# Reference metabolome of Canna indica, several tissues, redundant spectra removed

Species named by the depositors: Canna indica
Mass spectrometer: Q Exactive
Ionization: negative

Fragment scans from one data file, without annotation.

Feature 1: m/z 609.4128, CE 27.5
59.0139 <0.01>
78.9590 <0.04>
87.0089 <0.02>
95.0502 <0.34>
96.9696 <0.02>
100.0206 <0.01>
150.0298 <0.01>
152.9959 <0.05>
195.1385 <0.10>
223.1338 <0.07>
246.1231 <0.12>
275.2020 <0.05>
278.1133 <0.65>
279.1171 <0.03>
293.2121 <1.00>
294.2159 <0.05>
315.1937 <0.32>
315.2505 <0.01>
328.9389 <0.01>
328.9850 <0.01>
347.3011 <0.01>
347.6976 <0.01>
433.2419 <0.01>
525.9998 <0.01>
609.4156 <0.17>

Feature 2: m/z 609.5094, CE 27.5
78.9592 <0.03>
115.9206 <0.01>
179.8925 <0.01>
196.8948 <0.02>
236.9259 <0.01>
279.2327 <1.00>
280.2360 <0.06>
489.2573 <0.02>
533.2485 <0.03>

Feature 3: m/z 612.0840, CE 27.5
59.0137 <0.05>
61.9882 <0.04>
70.0103 <0.09>
96.9597 <0.02>
135.0454 <0.03>
148.0160 <0.03>
151.0035 <0.09>
163.0035 <0.02>
178.9983 <0.03>
222.0257 <0.02>
243.0287 <0.06>
255.0295 <0.22>
270.9975 <0.04>
271.0247 <0.39>
299.0186 <0.02>
300.0276 <0.82>
301.0344 <0.30>
323.1334 <0.02>
338.3755 <0.02>
386.4506 <0.02>
505.0987 <1.00>
506.0995 <0.06>

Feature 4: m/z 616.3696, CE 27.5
61.9883 <1.00>
197.1180 <0.02>
255.2325 <0.02>
553.3743 <0.07>

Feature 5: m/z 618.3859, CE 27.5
61.9883 <1.00>
99.0092 <0.01>
199.1342 <0.01>
225.1131 <0.02>
255.2326 <0.03>
555.3898 <0.10>

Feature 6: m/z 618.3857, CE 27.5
61.9883 <1.00>
63.9926 <0.02>
69.1481 <0.02>
69.1523 <0.01>
555.3845 <0.01>

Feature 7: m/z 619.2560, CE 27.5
61.9883 <0.09>
78.9592 <0.02>
98.8559 <0.01>
108.0344 <0.01>
128.8661 <0.01>
152.9957 <0.01>
264.0792 <0.02>
273.8876 <0.01>
286.0752 <0.01>
351.3531 <0.02>
401.1425 <0.03>
415.1534 <0.02>
416.1635 <0.13>
417.1711 <0.02>
429.1752 <0.03>
430.1776 <0.03>
431.1883 <0.02>
444.1598 <0.02>
459.1821 <1.00>
460.1876 <0.12>
471.0273 <0.02>
471.1926 <0.01>
473.1969 <0.16>
474.2036 <0.07>
501.1960 <0.03>
503.1708 <0.04>
518.1949 <0.45>
519.1969 <0.06>
532.2112 <0.09>
533.2188 <0.93>
534.2224 <0.10>
549.5010 <0.01>
567.2261 <0.02>
587.2257 <0.08>
594.0337 <0.01>
619.2559 <1.00>

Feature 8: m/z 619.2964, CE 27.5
59.0137 <0.02>
60.9930 <0.19>
61.9883 <0.03>
78.9589 <0.01>
87.0088 <0.01>
88.0039 <0.04>
88.9880 <1.00>
89.0244 <0.14>
116.9284 <0.01>
133.0293 <0.02>
135.0450 <0.02>
161.0239 <0.03>
179.0343 <0.01>
187.0760 <0.01>
211.1338 <0.01>
213.0918 <0.01>
257.0816 <0.01>
291.1945 <0.01>
310.0459 <0.03>
311.0544 <0.01>
323.2199 <0.01>
457.2221 <0.01>
536.2708 <0.01>

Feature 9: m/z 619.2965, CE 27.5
59.0137 <0.01>
60.9930 <0.17>
61.9881 <0.02>
87.0089 <0.01>
88.0040 <0.04>
88.9880 <1.00>
89.0244 <0.17>
161.0241 <0.02>
227.0348 <0.03>
237.0559 <0.01>
281.0434 <0.02>
309.0393 <0.01>
310.0488 <0.05>
311.0555 <0.02>

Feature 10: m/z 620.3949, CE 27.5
57.0344 <0.01>
61.9882 <0.03>
133.0296 <0.07>
137.0975 <0.02>
161.0244 <0.13>
168.1393 <0.01>
172.0527 <0.01>
174.0321 <0.09>
197.1185 <0.02>
215.1284 <0.02>
243.1021 <0.03>
253.1587 <0.01>
255.1745 <0.05>
269.1906 <0.03>
271.2065 <0.24>
272.2096 <0.01>
303.1961 <0.01>
304.1965 <0.01>
309.2080 <0.02>
310.2096 <0.02>
315.1961 <1.00>
316.1991 <0.07>
372.1565 <0.01>
417.2295 <0.01>
441.2285 <0.03>
459.2385 <0.12>

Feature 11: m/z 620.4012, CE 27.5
61.9883 <1.00>
67.8852 <0.01>
69.8946 <0.03>
78.9590 <0.01>
82.0223 <0.01>
289.1780 <0.01>
299.0785 <0.01>
307.1888 <0.02>

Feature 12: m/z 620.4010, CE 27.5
61.9883 <1.00>

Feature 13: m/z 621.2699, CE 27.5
61.9882 <0.03>
132.0214 <0.03>
133.0295 <0.47>
135.0452 <0.03>
146.0371 <0.02>
147.0448 <0.02>
149.0245 <0.02>
159.0449 <0.02>
161.0243 <1.00>
162.0277 <0.03>
171.1030 <0.02>
172.0532 <0.08>
174.0321 <0.65>
175.0398 <0.06>
199.0396 <0.02>
204.0419 <0.03>
215.1090 <0.02>
215.1283 <0.12>
227.1079 <0.02>
241.1236 <0.07>
243.1025 <0.21>
255.1739 <0.02>
269.1183 <0.01>
271.2061 <0.08>
272.2091 <0.04>
292.0739 <0.02>
315.1962 <0.34>
316.1997 <0.14>
372.1580 <0.06>
417.2278 <0.11>
441.2279 <0.21>
442.2320 <0.02>
459.2384 <0.81>
460.2416 <0.08>
577.2795 <0.02>
621.2668 <0.12>

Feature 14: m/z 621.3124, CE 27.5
59.0138 <0.02>
139.1126 <0.01>
157.1230 <0.01>
185.1184 <0.04>
215.1284 <0.05>
343.2481 <0.05>
355.2487 <0.05>
371.2436 <0.01>
373.2590 <1.00>
374.2626 <0.08>
387.2746 <0.01>
415.2700 <0.02>

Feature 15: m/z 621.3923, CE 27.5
59.0136 <0.01>
61.9883 <0.10>
79.8803 <0.01>
82.1136 <0.01>
123.0450 <0.04>
123.0816 <0.05>
124.9130 <0.01>
130.0055 <0.02>
138.1625 <0.01>
139.1130 <0.03>
144.9353 <0.01>
151.1134 <0.03>
152.0350 <0.01>
191.1456 <0.01>
199.1339 <0.16>
208.1929 <0.01>
233.1552 <0.02>
245.1902 <0.07>
263.1982 <0.01>
277.2174 <0.17>
289.1808 <0.62>
290.1855 <0.03>
307.1913 <1.00>
308.1939 <0.05>
471.5422 <0.01>
471.7054 <0.02>

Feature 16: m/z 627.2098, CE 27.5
61.9883 <0.01>
73.0293 <0.01>
437.1211 <0.01>
438.1349 <0.01>
451.1411 <0.01>
452.1487 <0.03>
466.1659 <0.01>
469.1092 <0.01>
479.1749 <0.01>
481.1506 <0.08>
482.1545 <0.01>
484.1375 <0.01>
493.1513 <0.01>
495.1676 <0.14>
496.1696 <0.02>
507.1688 <0.01>
508.1725 <0.01>
509.1792 <0.01>
512.1337 <0.01>
521.1450 <0.01>
523.1771 <0.01>
526.1492 <0.01>
533.1807 <0.01>
535.1646 <0.02>
536.1705 <0.02>
540.1697 <0.03>
551.1935 <0.35>
552.1967 <0.06>
553.1744 <0.01>
554.1816 <0.01>
568.1599 <0.01>
572.1530 <0.03>
586.1713 <0.02>
595.1832 <0.08>
596.1871 <0.01>
627.2093 <1.00>

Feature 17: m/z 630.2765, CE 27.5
59.0138 <0.23>
61.9883 <1.00>
71.0138 <0.02>
73.0295 <0.01>
85.0297 <0.01>
89.0244 <0.01>
101.0244 <0.02>
113.0246 <0.01>
463.2703 <0.04>
481.2804 <0.05>
523.2908 <0.08>

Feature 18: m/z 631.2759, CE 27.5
59.0137 <0.01>
61.9882 <0.01>
71.0139 <0.01>
81.0346 <0.01>
85.0295 <0.02>
93.0346 <0.01>
95.0139 <0.01>
108.0217 <0.58>
109.0296 <0.40>
110.0325 <0.01>
121.0296 <0.01>
123.0089 <0.01>
123.0452 <0.02>
124.0170 <0.01>
133.0296 <0.01>
134.0371 <0.01>
135.0453 <0.01>
139.0400 <0.01>
151.0401 <0.02>
152.0115 <0.46>
153.0194 <0.44>
154.0231 <0.01>
163.0402 <0.02>
165.0193 <0.01>
173.0458 <0.01>
179.0349 <0.01>
333.2073 <0.09>
631.2758 <1.00>

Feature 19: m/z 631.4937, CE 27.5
59.0136 <0.01>
277.2169 <1.00>
278.2206 <0.06>

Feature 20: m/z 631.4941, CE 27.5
59.0137 <0.01>
277.2169 <1.00>
278.2205 <0.06>

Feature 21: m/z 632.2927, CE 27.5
59.0138 <0.35>
61.9883 <1.00>
71.0138 <0.02>
93.0347 <0.01>
96.9601 <0.01>
101.0246 <0.01>
108.0217 <0.01>
109.0300 <0.01>
123.0450 <0.01>
135.0453 <0.01>
153.0193 <0.01>
153.0559 <0.02>
483.2942 <0.02>
525.3066 <0.05>

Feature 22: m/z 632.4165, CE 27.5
61.9883 <1.00>

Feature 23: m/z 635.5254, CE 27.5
61.9883 <0.10>
78.9589 <0.12>
96.9697 <0.01>
127.0770 <0.01>
152.9958 <0.09>
171.1026 <0.17>
253.2173 <0.03>
255.2322 <0.06>
279.2327 <1.00>
280.2364 <0.07>
391.2250 <0.01>
399.1423 <0.12>
400.1433 <0.01>
465.5377 <0.01>
617.3459 <0.01>

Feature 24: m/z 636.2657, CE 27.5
58.0297 <0.09>
59.0137 <0.01>
70.0297 <0.04>
71.0138 <0.01>
72.0089 <0.03>
91.0554 <0.03>
134.0371 <0.01>
135.0452 <0.01>
147.0451 <0.18>
164.0715 <0.51>
165.0745 <0.01>
193.0509 <0.02>
206.0821 <1.00>
207.0855 <0.03>
237.1481 <0.01>
250.0727 <0.02>
281.1399 <0.02>
282.1426 <0.02>
354.0927 <0.01>

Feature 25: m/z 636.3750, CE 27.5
61.9883 <1.00>

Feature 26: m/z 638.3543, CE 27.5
59.0138 <0.01>
61.9883 <1.00>
78.9591 <0.02>
152.9955 <0.01>
197.1181 <0.03>
277.2169 <0.03>
278.2211 <0.01>
575.3586 <0.09>
576.3638 <0.01>

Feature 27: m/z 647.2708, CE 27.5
59.0138 <0.02>
61.9881 <0.01>
71.0138 <0.01>
81.0346 <0.01>
85.0295 <0.02>
93.0347 <0.01>
95.0138 <0.02>
101.0244 <0.01>
102.0562 <0.01>
108.0217 <0.47>
109.0296 <0.37>
110.0329 <0.01>
113.0245 <0.01>
121.0298 <0.01>
123.0088 <0.01>
123.0453 <0.02>
135.0452 <0.02>
151.0399 <0.01>
152.0115 <0.47>
153.0193 <0.24>
153.0554 <0.01>
163.0402 <0.01>
165.0187 <0.01>
173.0455 <0.01>
177.0187 <0.01>
179.0347 <0.01>
201.1133 <0.09>
209.1182 <0.06>
227.1287 <0.01>
253.0933 <0.01>
301.1807 <0.01>
331.1908 <0.01>
349.1587 <0.01>
349.2015 <0.15>
350.2050 <0.01>
647.2701 <1.00>

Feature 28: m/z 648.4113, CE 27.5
61.9883 <1.00>

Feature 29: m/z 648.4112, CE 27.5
61.9883 <1.00>
69.3792 <0.01>

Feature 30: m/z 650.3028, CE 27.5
59.0138 <0.34>
61.9883 <1.00>
71.0138 <0.04>
73.0296 <0.01>
83.0139 <0.01>
85.0295 <0.02>
88.9883 <0.01>
89.0242 <0.01>
101.0243 <0.03>
108.0219 <0.02>
109.0296 <0.01>
113.0245 <0.02>
123.0453 <0.02>
125.0977 <0.01>
135.0451 <0.01>
152.0114 <0.02>
153.0193 <0.01>
153.0556 <0.02>
161.0461 <0.01>
327.2186 <0.02>
483.2960 <0.05>
501.3080 <0.06>
503.1924 <0.02>
543.3173 <0.17>
544.3211 <0.03>
607.2009 <0.03>

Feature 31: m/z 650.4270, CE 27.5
61.9883 <1.00>

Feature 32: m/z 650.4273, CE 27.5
61.9883 <1.00>
69.8536 <0.01>

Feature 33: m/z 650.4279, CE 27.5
61.9883 <1.00>
70.0764 <0.01>

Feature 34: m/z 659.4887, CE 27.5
57.0344 <0.04>
261.2218 <0.01>
307.2277 <1.00>
308.2310 <0.08>

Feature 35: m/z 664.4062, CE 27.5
61.9883 <1.00>
69.2924 <0.02>

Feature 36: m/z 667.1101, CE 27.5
93.0345 <0.04>
109.0295 <0.04>
133.0297 <0.02>
135.0451 <0.10>
136.0485 <0.03>
149.0240 <0.02>
153.0195 <0.02>
161.0244 <0.08>
173.0454 <0.14>
174.0485 <0.05>
179.0349 <0.11>
180.0383 <0.04>
191.0559 <0.06>
199.0398 <0.03>
209.0609 <0.02>
211.0398 <0.04>
224.0479 <0.02>
225.0549 <0.02>
227.0348 <0.27>
228.0424 <0.12>
237.0557 <0.04>
239.0708 <0.03>
240.0427 <0.10>
249.0553 <0.04>
255.0654 <0.02>
265.0501 <0.04>
267.0659 <0.15>
283.0609 <0.04>
309.0404 <0.05>
310.0473 <0.02>
311.0558 <1.00>
312.0591 <0.09>
353.0870 <0.07>
354.0909 <0.07>
355.0454 <0.11>
355.0929 <0.06>

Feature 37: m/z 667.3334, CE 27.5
57.0345 <0.04>
59.0138 <0.02>
83.0501 <0.04>
87.0087 <0.05>
95.0501 <0.01>
111.0453 <0.02>
111.0819 <0.01>
121.0658 <0.02>
123.0816 <0.12>
137.0973 <0.02>
139.0760 <0.02>
145.1022 <0.02>
151.0763 <0.02>
153.0920 <0.02>
169.1021 <0.01>
171.1179 <0.15>
189.1283 <0.05>
201.1283 <0.06>
207.1391 <0.03>
219.1391 <0.02>
237.1494 <0.17>
238.1527 <0.01>
281.1392 <1.00>
282.1427 <0.07>

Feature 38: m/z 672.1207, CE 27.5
59.0138 <0.05>
61.9883 <0.16>
72.9931 <0.01>
83.0138 <0.01>
93.0344 <0.03>
96.9601 <0.02>
108.0218 <0.02>
119.0503 <0.03>
121.0295 <0.03>
133.0295 <0.04>
135.0454 <0.05>
137.0246 <0.03>
145.0298 <0.03>
151.0037 <0.11>
161.0244 <0.18>
162.0283 <0.03>
163.0043 <0.03>
163.0400 <0.02>
178.9987 <0.05>
179.0350 <0.02>
181.0512 <0.03>
209.1189 <0.03>
227.0348 <0.02>
243.0298 <0.07>
254.0224 <0.03>
255.0297 <0.22>
271.0247 <0.41>
272.0292 <0.03>
300.0274 <0.88>
301.0345 <0.43>
302.0392 <0.02>
343.0822 <0.02>
463.0882 <0.27>
464.0877 <0.03>
609.1246 <1.00>
610.1284 <0.14>

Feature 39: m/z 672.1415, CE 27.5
59.0137 <0.02>
61.9882 <0.02>
74.0246 <0.02>
107.0139 <0.02>
109.0294 <0.01>
121.0291 <0.01>
151.0036 <0.09>
161.0246 <0.01>
163.0030 <0.02>
178.9983 <0.05>
226.0273 <0.02>
243.0289 <0.05>
245.0453 <0.01>
245.0930 <0.02>
246.0963 <0.01>
254.0217 <0.02>
255.0296 <0.20>
256.0343 <0.01>
271.0246 <0.40>
272.0298 <0.03>
283.0250 <0.01>
300.0272 <0.80>
301.0344 <0.30>
302.0392 <0.01>
609.1456 <1.00>
610.1484 <0.12>

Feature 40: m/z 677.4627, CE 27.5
59.0138 <0.03>
61.9882 <0.05>
78.9589 <0.18>
83.0502 <0.02>
96.9700 <0.02>
123.0821 <0.02>
125.0977 <0.04>
139.1124 <0.02>
141.0921 <0.03>
152.9957 <0.16>
161.0250 <0.02>
171.1021 <0.04>
199.0974 <0.04>
200.1045 <0.02>
201.1130 <0.05>
209.1182 <0.07>
222.0872 <0.03>
223.0964 <0.02>
241.0129 <0.02>
247.2072 <0.04>
277.2180 <0.04>
291.1956 <0.09>
295.2276 <0.02>
307.1905 <0.03>
308.1959 <0.04>
309.2069 <1.00>
310.2111 <0.09>
331.1874 <0.06>
381.1352 <0.02>
593.2745 <0.09>
629.0986 <0.02>
659.3570 <0.04>
